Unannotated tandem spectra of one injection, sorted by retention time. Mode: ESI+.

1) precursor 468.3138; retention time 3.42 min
[155.0155,96]
[156.0808,511]
[180.1069,110]
[303.1710,123]
[311.2256,94]
[324.0891,86]
[338.1551,104]
[343.1265,107]
[344.1738,142]
[345.0749,83]
[372.0800,128]
[373.1494,88]
[383.6759,107]
[403.1761,104]
[409.4658,88]
[426.8586,91]
[466.2892,535]
[468.3069,1000]

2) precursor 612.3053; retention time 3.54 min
[163.0228,81]
[177.0593,89]
[184.0842,114]
[246.0105,81]
[263.1451,138]
[279.1640,165]
[313.1982,78]
[324.1485,97]
[350.0700,76]
[365.1536,84]
[376.1909,76]
[402.4401,81]
[406.1542,95]
[461.4266,108]
[474.9384,78]
[551.6786,81]
[563.0280,92]
[612.3058,1000]

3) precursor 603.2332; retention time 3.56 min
[123.0471,126]
[201.0582,244]
[256.0626,193]
[258.0684,115]
[298.1094,285]
[315.1075,85]
[315.1357,191]
[323.0949,163]
[379.0570,85]
[422.1635,239]
[423.1587,202]
[430.1139,90]
[439.1908,308]
[440.1798,103]
[443.4626,90]
[443.9236,85]
[479.1849,124]
[603.2373,1000]

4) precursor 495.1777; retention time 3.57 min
[97.9954,51]
[130.0713,1000]
[132.0622,53]
[162.0551,68]
[166.0900,59]
[185.0448,64]
[200.1443,66]
[226.0778,66]
[267.1436,95]
[274.0869,113]
[336.1900,57]
[350.1223,78]
[361.0477,78]
[421.1373,60]
[458.0837,62]
[459.1393,57]
[470.1517,136]
[481.0995,53]

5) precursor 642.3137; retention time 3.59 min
[118.9955,71]
[120.0648,102]
[248.9996,71]
[360.1314,100]
[382.9031,67]
[416.4456,76]
[423.1464,71]
[428.2015,67]
[436.9421,69]
[437.4463,90]
[442.1098,83]
[458.0598,71]
[495.2380,69]
[504.7570,76]
[522.3303,74]
[540.2731,78]
[552.2278,74]
[642.3157,1000]

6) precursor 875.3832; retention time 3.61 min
[267.1752,32]
[310.0851,32]
[331.0627,27]
[416.1819,32]
[431.0506,27]
[447.2696,32]
[494.0727,26]
[496.8838,26]
[567.2159,35]
[581.2198,28]
[609.2191,25]
[610.2262,27]
[629.2786,32]
[658.2946,31]
[679.1212,24]
[871.9545,27]
[872.3380,31]
[875.3844,1000]

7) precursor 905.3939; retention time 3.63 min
[258.1144,26]
[326.1189,26]
[345.0789,43]
[351.0882,36]
[399.1984,22]
[443.2159,35]
[489.2046,28]
[569.2208,27]
[597.2167,48]
[598.2204,36]
[611.2437,31]
[639.2332,34]
[669.2633,29]
[711.4074,31]
[749.2620,27]
[883.3976,32]
[902.4291,25]
[905.3950,1000]

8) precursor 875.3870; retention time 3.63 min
[284.0973,119]
[297.1112,109]
[303.1729,106]
[351.0826,99]
[428.8231,103]
[439.0466,109]
[461.6901,149]
[522.6187,99]
[567.2129,103]
[579.6991,116]
[598.2247,122]
[612.5938,129]
[698.4692,103]
[747.7888,119]
[778.1546,129]
[870.2838,103]
[873.3773,285]
[875.3835,1000]

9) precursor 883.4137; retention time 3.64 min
[137.0644,125]
[201.0575,253]
[250.1497,134]
[291.0680,291]
[298.1108,184]
[313.1097,74]
[315.1393,162]
[323.0948,1000]
[324.0969,323]
[422.1641,255]
[439.1847,335]
[440.1895,155]
[493.2027,90]
[589.2523,105]
[617.2457,392]
[618.2615,209]
[619.2542,143]
[883.4133,918]

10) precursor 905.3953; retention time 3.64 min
[443.2241,11]
[461.6919,11]
[489.2032,16]
[560.2437,17]
[583.2052,10]
[597.2195,37]
[598.2325,35]
[611.2404,28]
[612.2458,15]
[641.2339,12]
[645.2995,10]
[707.0054,16]
[767.3248,11]
[890.3792,16]
[902.4220,13]
[902.9177,12]
[903.3924,13]
[905.3939,1000]

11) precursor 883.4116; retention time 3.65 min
[201.0590,131]
[250.1462,137]
[256.0641,104]
[265.0890,70]
[291.0694,138]
[295.0969,81]
[298.1095,130]
[315.1360,105]
[323.0942,1000]
[324.0980,298]
[394.1631,91]
[422.1649,166]
[439.1857,437]
[440.1849,96]
[589.2520,183]
[617.2487,489]
[618.2527,227]
[883.4091,625]

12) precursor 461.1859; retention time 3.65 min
[137.0618,40]
[145.1079,43]
[203.0011,43]
[221.0547,42]
[240.0667,39]
[307.1023,44]
[308.1177,39]
[314.1039,61]
[322.1465,36]
[329.8250,44]
[350.1411,49]
[372.6536,180]
[384.6505,80]
[393.1660,46]
[399.1633,38]
[438.6736,55]
[442.1408,38]
[461.1867,1000]

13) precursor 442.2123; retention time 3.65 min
[110.0798,96]
[122.0410,109]
[137.0661,812]
[138.0668,174]
[235.0821,98]
[250.1440,386]
[256.0638,118]
[267.1738,845]
[268.1775,185]
[281.1331,78]
[291.0597,78]
[295.0998,81]
[316.1326,74]
[323.0898,1000]
[381.1389,98]
[406.0972,94]
[423.1567,94]
[439.1869,203]

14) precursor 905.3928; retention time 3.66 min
[244.0965,21]
[424.1763,28]
[460.9413,22]
[461.1696,20]
[477.0612,20]
[489.2123,19]
[526.1862,17]
[533.2116,28]
[597.2177,54]
[598.2241,24]
[611.2365,29]
[643.6380,21]
[683.2681,19]
[756.6136,23]
[757.1984,27]
[835.2923,17]
[903.3741,77]
[905.3952,1000]

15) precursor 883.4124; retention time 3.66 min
[177.0581,122]
[201.0597,272]
[264.0898,100]
[265.0573,97]
[265.0880,130]
[291.0711,202]
[298.1073,145]
[315.1320,117]
[315.1483,110]
[323.0956,1000]
[324.1071,254]
[394.1656,112]
[422.1617,182]
[439.1900,449]
[589.2529,234]
[617.2455,621]
[618.2584,367]
[883.4093,768]

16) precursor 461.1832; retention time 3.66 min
[130.0547,108]
[137.0634,108]
[216.0341,83]
[219.1135,91]
[278.0624,100]
[293.9633,94]
[327.0903,86]
[336.0921,108]
[345.1136,108]
[364.1389,130]
[368.1432,114]
[383.0792,89]
[394.1749,94]
[397.1281,102]
[404.3381,108]
[438.6758,161]
[452.1730,161]
[461.1852,1000]

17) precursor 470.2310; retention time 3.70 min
[110.0772,112]
[239.1166,125]
[249.2268,115]
[253.2003,103]
[312.1381,103]
[317.1514,134]
[331.2112,103]
[339.8987,131]
[345.1065,228]
[345.1458,1000]
[346.1548,283]
[375.1129,109]
[426.2467,103]
[434.2649,119]
[452.1930,119]
[467.2861,112]
[468.3067,827]
[470.2254,735]

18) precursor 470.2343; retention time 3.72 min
[124.0849,103]
[156.0838,156]
[185.1051,126]
[199.1528,129]
[201.0585,112]
[216.9293,126]
[248.1335,92]
[266.1173,120]
[301.0385,87]
[316.0865,101]
[327.1316,98]
[345.1468,1000]
[346.1395,179]
[411.0719,87]
[422.3113,112]
[460.1988,140]
[468.3107,514]
[470.2385,168]

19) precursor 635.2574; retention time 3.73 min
[115.0937,164]
[137.0643,445]
[183.0715,107]
[267.1761,161]
[268.1575,125]
[293.0807,161]
[293.1221,104]
[293.1523,1000]
[294.1580,119]
[310.0793,119]
[351.0861,152]
[352.0921,203]
[491.3417,102]
[531.1914,99]
[541.1674,116]
[564.6708,107]
[575.6569,99]
[617.2521,319]

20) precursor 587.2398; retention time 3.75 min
[164.0745,34]
[211.1264,62]
[225.1457,37]
[343.1677,1000]
[344.1702,113]
[466.2385,31]
[587.2405,41]

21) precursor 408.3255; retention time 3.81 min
[84.9673,49]
[95.0693,80]
[112.0902,66]
[136.0796,49]
[257.0565,55]
[261.0264,78]
[283.2076,60]
[318.8503,71]
[318.9813,49]
[319.2002,49]
[331.0778,49]
[337.0810,55]
[362.1930,73]
[373.7069,57]
[392.3375,58]
[406.1069,53]
[406.2172,64]
[408.3240,1000]

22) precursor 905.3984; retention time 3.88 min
[313.1118,53]
[493.1678,56]
[540.9946,64]
[597.2366,60]
[603.3024,50]
[613.2402,88]
[631.1905,56]
[639.2267,78]
[657.6180,50]
[678.3019,53]
[753.5549,56]
[783.1763,53]
[787.5233,53]
[790.5070,66]
[861.1816,93]
[899.3609,56]
[902.3374,51]
[905.3986,1000]

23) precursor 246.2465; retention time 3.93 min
[88.0841,37]
[124.0953,115]
[147.1129,35]
[171.0033,33]
[173.1043,37]
[181.1141,41]
[187.0708,43]
[202.2173,59]
[212.0358,59]
[213.0466,49]
[215.0661,51]
[219.0219,45]
[221.9561,41]
[224.0631,35]
[228.2412,33]
[229.2389,37]
[233.1383,47]
[246.2449,1000]

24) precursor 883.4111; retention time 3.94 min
[115.0914,107]
[137.0646,265]
[177.0590,115]
[179.0711,93]
[250.1460,150]
[265.0879,89]
[267.1728,554]
[268.1742,122]
[293.0804,83]
[293.1493,527]
[325.1100,610]
[326.1116,196]
[351.0862,799]
[352.0927,195]
[453.2104,97]
[591.2762,97]
[618.2518,77]
[883.4125,1000]

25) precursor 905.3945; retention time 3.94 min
[120.0865,23]
[282.0458,32]
[290.0568,29]
[291.1720,26]
[407.1810,22]
[570.4972,26]
[588.2294,24]
[597.2255,52]
[609.4438,22]
[613.2404,53]
[614.2651,48]
[625.2153,35]
[711.6326,29]
[766.5713,22]
[767.3159,24]
[901.3597,29]
[903.4062,39]
[905.3936,1000]

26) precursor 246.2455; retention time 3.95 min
[112.1294,42]
[129.0760,59]
[163.0046,46]
[180.9859,37]
[184.2084,46]
[186.1549,57]
[198.0384,40]
[204.8958,39]
[217.8752,37]
[219.0111,37]
[227.1516,48]
[227.1879,79]
[228.2248,66]
[235.0188,39]
[238.1241,37]
[241.0597,37]
[242.1405,119]
[246.2473,1000]

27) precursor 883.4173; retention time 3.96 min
[137.0656,456]
[179.0721,84]
[201.0585,84]
[267.1744,635]
[293.0847,139]
[293.1497,789]
[307.0927,158]
[319.0646,131]
[323.0892,165]
[325.1114,837]
[326.1112,91]
[351.0891,601]
[352.0932,114]
[458.2299,91]
[617.2551,86]
[618.2529,158]
[630.4616,105]
[883.4116,1000]

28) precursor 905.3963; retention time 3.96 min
[246.0958,36]
[303.1171,38]
[487.0978,54]
[503.2187,35]
[521.6559,56]
[597.1993,46]
[599.2303,38]
[613.2702,49]
[683.1470,48]
[713.3743,38]
[742.5357,39]
[809.7855,39]
[848.2775,41]
[871.7894,36]
[889.2590,36]
[890.7451,51]
[903.3775,100]
[905.3994,1000]

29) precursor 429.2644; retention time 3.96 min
[86.8986,229]
[116.0991,243]
[137.0652,829]
[150.0722,214]
[177.0694,229]
[237.1617,436]
[265.0454,257]
[293.0125,236]
[308.0662,450]
[325.1097,229]
[338.1761,307]
[338.6744,329]
[351.0861,243]
[365.6978,222]
[414.3407,1000]
[427.2075,965]
[427.2827,393]
[427.6896,222]

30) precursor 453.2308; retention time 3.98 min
[93.0755,97]
[105.0759,117]
[133.1044,140]
[145.1096,97]
[159.1215,91]
[165.0988,104]
[171.1179,121]
[180.1028,106]
[227.1467,110]
[239.0767,93]
[245.1592,177]
[337.2527,114]
[355.2201,117]
[355.2635,886]
[356.2686,538]
[433.2161,119]
[450.3004,153]
[453.2356,1000]

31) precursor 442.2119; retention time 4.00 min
[137.0643,1000]
[152.0754,103]
[250.1403,118]
[264.1508,109]
[265.0580,69]
[267.1718,125]
[268.1780,104]
[293.0497,83]
[293.1493,111]
[308.0714,380]
[325.1095,118]
[344.6684,153]
[351.0897,222]
[353.1807,636]
[353.6846,354]
[422.1762,76]
[440.2065,77]
[442.2121,706]

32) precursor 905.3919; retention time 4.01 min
[177.0605,117]
[207.0719,105]
[249.0072,79]
[302.9821,84]
[450.1940,96]
[462.0137,103]
[465.2729,75]
[482.4445,79]
[563.1182,84]
[573.3861,79]
[586.6189,77]
[596.2220,107]
[666.7032,86]
[775.8788,72]
[901.3763,96]
[902.3574,220]
[903.3719,215]
[905.3967,1000]

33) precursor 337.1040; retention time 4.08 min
[109.0802,500]
[124.0799,718]
[125.0765,631]
[130.0680,500]
[134.9302,435]
[147.1232,435]
[164.9770,435]
[171.0904,478]
[186.8634,608]
[193.0862,1000]
[193.1276,456]
[221.1381,848]
[239.1390,522]
[260.0494,435]
[275.1174,435]
[286.0406,674]
[324.1392,979]
[335.2020,500]

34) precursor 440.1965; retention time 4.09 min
[115.0905,63]
[117.0336,82]
[126.0273,89]
[134.0657,65]
[145.0329,112]
[177.0598,1000]
[292.0813,74]
[292.1375,78]
[293.0731,91]
[307.1020,65]
[309.0750,112]
[314.0704,80]
[316.1853,76]
[317.1284,93]
[325.1089,112]
[364.0377,70]
[401.3213,65]
[413.2203,95]

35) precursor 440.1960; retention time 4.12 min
[82.0766,74]
[117.0390,90]
[140.0038,70]
[145.0334,262]
[149.0661,137]
[177.0604,1000]
[178.0634,83]
[201.0040,67]
[288.0457,72]
[308.0634,157]
[346.8520,72]
[348.0050,83]
[351.0732,123]
[379.1412,85]
[404.1081,76]
[414.1905,67]
[425.2181,87]
[428.1342,81]

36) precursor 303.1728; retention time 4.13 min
[124.0835,131]
[134.1011,51]
[144.8578,52]
[148.0756,52]
[166.0893,108]
[180.1091,125]
[200.0938,76]
[212.1098,57]
[226.0449,59]
[230.1366,61]
[237.9218,54]
[243.1026,72]
[243.1538,290]
[254.1593,61]
[260.1627,84]
[273.1599,89]
[282.1209,59]
[303.1755,1000]

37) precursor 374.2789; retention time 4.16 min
[119.0909,190]
[133.1056,106]
[145.1077,207]
[147.1219,152]
[159.1225,157]
[161.1382,116]
[173.1376,100]
[185.1369,98]
[187.1521,94]
[211.1528,240]
[229.1622,132]
[245.1582,135]
[247.1727,353]
[261.1896,101]
[337.2546,218]
[355.2641,1000]
[356.2678,351]
[374.2784,472]

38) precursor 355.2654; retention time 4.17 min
[81.0761,67]
[105.0766,69]
[107.0926,64]
[121.1076,36]
[130.0331,39]
[133.1049,61]
[147.1223,106]
[159.1217,62]
[161.1380,33]
[173.1320,40]
[184.1235,39]
[213.1702,75]
[229.1571,48]
[241.1969,53]
[245.1611,39]
[275.1982,36]
[338.2657,37]
[355.2671,1000]

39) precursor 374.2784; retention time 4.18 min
[119.0919,131]
[133.1060,123]
[145.1053,105]
[147.1215,306]
[159.1202,108]
[160.1286,103]
[161.1371,107]
[169.1067,143]
[199.1539,121]
[211.1528,185]
[229.1601,160]
[235.1716,112]
[245.1560,135]
[247.1738,448]
[337.2517,210]
[355.2629,1000]
[356.2676,326]
[374.2771,426]

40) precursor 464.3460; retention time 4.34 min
[136.0083,111]
[140.0751,117]
[148.0522,91]
[160.9879,87]
[186.1064,148]
[204.1848,134]
[245.1269,111]
[279.1664,117]
[343.0081,87]
[349.2295,97]
[355.1756,84]
[358.1671,87]
[392.0478,87]
[406.1321,87]
[413.2180,94]
[421.5178,107]
[427.4813,141]
[464.3500,1000]

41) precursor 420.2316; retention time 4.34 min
[130.0704,189]
[164.0772,49]
[166.0907,178]
[167.0957,51]
[180.1071,60]
[221.1146,40]
[222.1121,45]
[236.1371,65]
[280.1233,95]
[291.1716,225]
[295.0794,32]
[295.1456,1000]
[296.1464,100]
[303.1705,64]
[304.1757,58]
[313.2083,34]
[368.2716,43]

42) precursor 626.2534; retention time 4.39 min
[147.0483,170]
[170.9930,46]
[225.9688,65]
[227.9314,56]
[243.9436,46]
[245.9421,53]
[247.9353,48]
[269.9399,49]
[291.9401,51]
[331.9549,51]
[351.9651,52]
[393.9685,55]
[476.9939,48]
[501.2040,49]
[559.0231,55]
[588.1273,59]
[623.0330,1000]
[624.0310,235]

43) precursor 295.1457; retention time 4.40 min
[109.1064,97]
[121.0748,83]
[134.9446,86]
[141.8333,94]
[151.0201,83]
[176.9430,100]
[201.9370,91]
[220.1053,114]
[229.0557,83]
[237.1250,80]
[247.1648,86]
[247.9656,91]
[250.9417,91]
[275.2592,89]
[280.1259,111]
[281.9874,97]
[283.9115,89]
[295.1484,1000]

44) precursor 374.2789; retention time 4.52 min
[145.1068,51]
[159.1207,48]
[185.1373,39]
[199.1520,43]
[213.1680,67]
[227.1838,44]
[239.1833,82]
[245.1568,72]
[254.2059,65]
[273.1858,33]
[337.2554,59]
[355.2655,1000]
[356.2681,270]
[357.2724,35]
[374.2786,98]

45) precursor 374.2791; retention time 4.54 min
[119.0918,31]
[145.1065,66]
[159.1220,64]
[185.1365,36]
[199.1518,54]
[213.1682,61]
[227.1826,46]
[239.1831,101]
[245.1568,78]
[254.2060,63]
[273.1872,32]
[337.2551,60]
[355.2655,1000]
[356.2684,298]
[357.2722,33]
[374.2795,93]

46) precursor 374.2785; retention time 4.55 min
[145.1069,64]
[147.1221,33]
[159.1217,72]
[173.1385,34]
[185.1364,33]
[199.1524,66]
[213.1673,65]
[227.1832,40]
[239.1827,80]
[245.1575,61]
[254.2055,63]
[273.1876,38]
[337.2560,65]
[355.2654,1000]
[356.2687,278]
[357.2694,31]
[374.2800,89]

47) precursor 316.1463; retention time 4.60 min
[105.0433,59]
[120.0837,64]
[124.0800,95]
[149.0589,64]
[166.0944,117]
[169.1315,59]
[180.1065,1000]
[181.1101,88]
[196.0680,103]
[204.0385,147]
[222.0479,183]
[224.0611,112]
[240.0579,358]
[255.1637,83]
[258.0730,159]
[264.1754,103]
[303.1758,272]
[304.1764,128]

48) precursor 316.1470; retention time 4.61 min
[123.1225,57]
[124.0810,260]
[149.0648,104]
[178.0569,68]
[180.0763,89]
[180.1068,1000]
[181.1101,156]
[204.0360,102]
[222.0497,194]
[224.0611,78]
[240.0570,243]
[241.8025,63]
[242.0724,97]
[258.0670,120]
[279.1327,68]
[303.1751,205]
[304.1801,112]
[316.1425,63]

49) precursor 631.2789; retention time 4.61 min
[174.0316,96]
[180.1032,104]
[204.0368,153]
[240.0576,112]
[297.1219,93]
[311.6791,90]
[329.1170,88]
[341.1672,93]
[347.1301,559]
[365.1358,490]
[399.1268,131]
[401.1375,142]
[506.1982,101]
[509.2097,93]
[524.1964,107]
[576.2809,142]
[629.4177,104]
[631.2867,1000]

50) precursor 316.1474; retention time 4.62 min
[149.0666,599]
[174.0265,90]
[180.0540,100]
[180.1070,1000]
[199.1002,90]
[204.0247,90]
[206.0532,134]
[222.0486,268]
[222.1208,100]
[224.0585,107]
[235.0879,94]
[240.0571,251]
[256.2680,144]
[258.0695,331]
[278.0496,97]
[279.2374,97]
[303.1729,582]
[306.0806,114]

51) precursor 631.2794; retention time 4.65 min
[180.1067,92]
[224.0611,49]
[240.0550,156]
[254.0761,74]
[303.1721,75]
[329.1165,122]
[331.0451,53]
[341.1247,63]
[347.1306,363]
[365.1392,399]
[366.1459,74]
[377.1398,84]
[400.1398,62]
[506.2043,90]
[508.2083,53]
[509.2251,78]
[547.2302,51]
[631.2800,1000]

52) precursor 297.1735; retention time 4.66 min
[110.0660,204]
[124.0821,126]
[125.0907,605]
[126.0967,309]
[127.1003,94]
[131.0794,112]
[154.0811,1000]
[166.0908,834]
[167.0937,108]
[168.0989,105]
[172.0961,152]
[180.1062,796]
[181.1105,101]
[223.1269,90]
[235.1344,323]
[271.1436,126]
[280.2519,105]
[291.1702,117]

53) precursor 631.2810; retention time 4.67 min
[140.0732,54]
[180.1031,71]
[218.0524,44]
[222.0459,83]
[224.0674,78]
[236.0651,48]
[240.0573,86]
[254.0699,138]
[303.1707,118]
[329.1172,62]
[347.1326,164]
[365.1359,160]
[366.1450,81]
[401.1375,113]
[452.1891,106]
[508.2039,132]
[576.2780,80]
[631.2799,1000]

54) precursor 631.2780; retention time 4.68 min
[240.0561,81]
[258.0744,96]
[303.1660,74]
[329.1183,108]
[330.1310,70]
[339.0968,83]
[347.1305,477]
[348.1371,74]
[359.1213,89]
[365.1386,532]
[366.1440,117]
[377.1396,119]
[496.7183,74]
[506.2067,115]
[508.2143,109]
[524.2232,136]
[576.2722,83]
[631.2786,1000]

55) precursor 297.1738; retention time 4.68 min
[116.0615,148]
[121.1057,143]
[124.0798,176]
[125.0900,328]
[126.0985,475]
[136.0807,139]
[154.0637,156]
[154.0815,959]
[166.0920,1000]
[168.0993,164]
[169.1096,143]
[180.1058,754]
[181.1108,176]
[235.1361,475]
[271.1476,188]
[274.0363,197]
[275.0693,168]
[279.1367,139]

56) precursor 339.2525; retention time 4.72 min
[81.0778,44]
[86.1051,40]
[95.0210,30]
[124.0792,39]
[135.1235,36]
[144.0737,39]
[144.8975,41]
[180.1078,60]
[198.0233,34]
[205.0419,33]
[224.0673,44]
[249.0278,41]
[290.8876,40]
[294.0078,37]
[297.1078,56]
[337.1083,214]
[337.2999,43]
[339.2539,1000]

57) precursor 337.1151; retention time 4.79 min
[80.9581,361]
[123.0006,431]
[136.0065,375]
[158.9951,319]
[179.0691,431]
[180.1090,792]
[188.0497,305]
[208.0282,333]
[240.0573,417]
[247.0754,472]
[276.1241,319]
[282.1668,500]
[301.1480,431]
[303.1695,1000]
[313.1904,375]
[316.1505,528]
[320.2602,375]
[322.0172,389]

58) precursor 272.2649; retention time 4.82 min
[107.0914,90]
[119.0973,100]
[142.9427,103]
[156.0998,90]
[163.1159,90]
[183.1669,117]
[201.1664,83]
[217.1978,166]
[224.2378,107]
[225.2454,103]
[235.1454,138]
[236.2373,141]
[243.0599,86]
[247.9725,83]
[249.9860,93]
[253.1513,107]
[254.2495,1000]
[255.2547,141]

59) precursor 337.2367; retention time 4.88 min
[133.1064,124]
[169.1095,105]
[180.1128,200]
[181.1087,105]
[214.0552,105]
[226.9798,214]
[243.9733,219]
[251.0980,109]
[260.0725,138]
[266.9571,157]
[269.1476,124]
[290.1325,171]
[293.1719,119]
[306.2560,105]
[324.1370,124]
[325.7010,148]
[335.2286,119]
[337.2408,1000]

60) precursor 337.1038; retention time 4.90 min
[89.0681,78]
[95.0916,113]
[145.0720,99]
[161.1328,92]
[179.0497,102]
[180.1028,130]
[189.9869,78]
[193.1319,116]
[202.9588,96]
[237.1071,85]
[242.0357,85]
[250.0794,82]
[266.1381,92]
[275.2125,92]
[277.1092,113]
[292.1413,119]
[335.2222,92]
[337.1081,1000]

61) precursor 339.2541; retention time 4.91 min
[147.0081,62]
[149.1112,84]
[149.1363,66]
[159.9749,51]
[163.1519,53]
[172.0320,57]
[239.1544,51]
[250.1657,57]
[254.8891,66]
[285.0518,51]
[285.0896,48]
[318.6916,68]
[323.2838,42]
[324.2819,66]
[335.1828,46]
[337.1077,592]
[337.1684,57]
[339.2551,1000]

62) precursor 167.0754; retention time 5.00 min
[82.0339,52]
[84.9666,1000]
[95.0549,149]
[102.9770,74]
[104.9717,58]
[120.9882,175]
[124.0917,87]
[125.9914,256]
[126.9741,68]
[140.0374,55]
[142.9774,68]
[143.0414,58]
[144.0042,291]
[145.0004,65]
[155.0370,84]
[161.9661,55]
[162.0129,294]

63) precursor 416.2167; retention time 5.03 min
[119.0919,1000]
[120.0953,148]
[135.0852,142]
[416.2161,35]

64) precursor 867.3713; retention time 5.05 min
[185.1001,51]
[206.0831,65]
[210.0927,57]
[245.0629,67]
[343.0643,59]
[437.2047,182]
[453.1668,1000]
[454.1701,101]
[455.1731,59]
[455.6508,65]
[477.5415,53]
[521.5813,57]
[522.0434,81]
[576.1942,57]
[586.2688,53]
[721.5457,57]
[786.7178,59]
[813.6500,63]

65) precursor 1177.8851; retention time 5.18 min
[339.2712,37]
[357.2812,1000]
[358.2843,272]
[375.2910,105]
[785.5925,311]
[786.5974,172]
[787.5985,50]

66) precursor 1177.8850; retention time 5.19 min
[339.2690,36]
[357.2810,1000]
[358.2852,250]
[375.2919,113]
[785.5923,286]
[786.5964,186]
[787.5988,45]

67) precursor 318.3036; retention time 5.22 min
[95.0939,45]
[118.0030,24]
[159.9045,35]
[175.1543,29]
[236.2184,29]
[270.2837,32]
[272.0778,27]
[276.9715,25]
[282.2796,81]
[283.2896,55]
[287.1629,30]
[294.9048,25]
[297.1595,25]
[300.2926,191]
[301.3051,30]
[306.1623,62]
[306.7881,36]
[318.3032,1000]

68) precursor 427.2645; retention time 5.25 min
[130.9478,75]
[161.1435,85]
[202.1370,77]
[209.1345,75]
[213.1404,87]
[241.9111,80]
[243.1165,77]
[285.2442,1000]
[286.2518,198]
[314.8672,77]
[321.0161,67]
[336.9371,82]
[354.1523,90]
[367.0709,80]
[376.2338,113]
[408.2573,116]
[424.2567,75]
[427.2666,342]

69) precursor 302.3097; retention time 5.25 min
[83.0943,93]
[84.9673,90]
[86.1083,74]
[105.0786,79]
[160.1266,55]
[162.0707,60]
[169.1053,60]
[177.0120,58]
[217.0262,99]
[224.9492,58]
[233.0469,63]
[247.1249,58]
[249.1839,101]
[255.1709,96]
[264.8951,66]
[290.1197,55]
[300.2877,82]
[302.3063,1000]

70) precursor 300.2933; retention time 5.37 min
[81.0786,48]
[94.0765,38]
[107.0880,30]
[123.1227,39]
[138.1450,35]
[252.2643,98]
[264.2718,79]
[265.2664,43]
[268.1703,30]
[280.2630,49]
[281.2665,43]
[282.2174,53]
[282.2801,1000]
[283.2822,161]
[284.3023,39]
[300.2945,115]

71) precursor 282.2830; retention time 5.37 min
[95.0915,68]
[107.0940,65]
[111.0849,71]
[133.0708,74]
[136.9313,100]
[154.9493,91]
[155.8872,78]
[160.9352,78]
[194.9641,87]
[206.9066,65]
[210.9695,91]
[211.0185,68]
[226.9762,91]
[228.9854,84]
[247.2399,74]
[252.2859,81]
[252.8112,117]
[282.2822,1000]

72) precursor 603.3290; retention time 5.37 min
[144.0314,102]
[152.0743,176]
[188.0732,117]
[188.0981,217]
[224.1186,166]
[294.0648,117]
[299.2598,1000]
[300.2677,186]
[317.0735,102]
[324.0897,107]
[500.2645,161]
[501.2837,133]
[518.2841,138]
[519.2911,202]
[548.3031,176]
[566.3132,377]
[584.3080,181]
[584.3715,156]

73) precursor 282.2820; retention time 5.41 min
[79.0622,27]
[81.0768,76]
[82.0818,26]
[85.1075,36]
[97.1077,66]
[112.0789,24]
[121.1085,24]
[141.1297,26]
[188.8793,32]
[213.0485,46]
[243.1280,31]
[248.9646,26]
[252.2695,173]
[262.9070,28]
[263.1328,36]
[265.2590,37]
[269.1407,43]
[282.2820,1000]

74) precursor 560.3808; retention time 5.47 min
[121.1039,88]
[145.1058,94]
[193.0352,91]
[199.1211,94]
[257.8733,66]
[273.0742,74]
[283.1097,85]
[287.1181,69]
[309.1864,118]
[339.9300,74]
[357.1367,74]
[378.1289,85]
[415.2271,77]
[433.8561,69]
[473.7896,141]
[510.5003,72]
[532.4735,94]
[560.3837,1000]

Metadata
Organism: Homo sapiens
MS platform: impact
This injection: method: C18 reverse phase, ESI positive, Maxis Impact HD; material: feces; time: day 6; extract: ethanol-water (9:1); clinical group: healthy
Project: Malawi Legume Study
Keywords: Stool, metabolomics
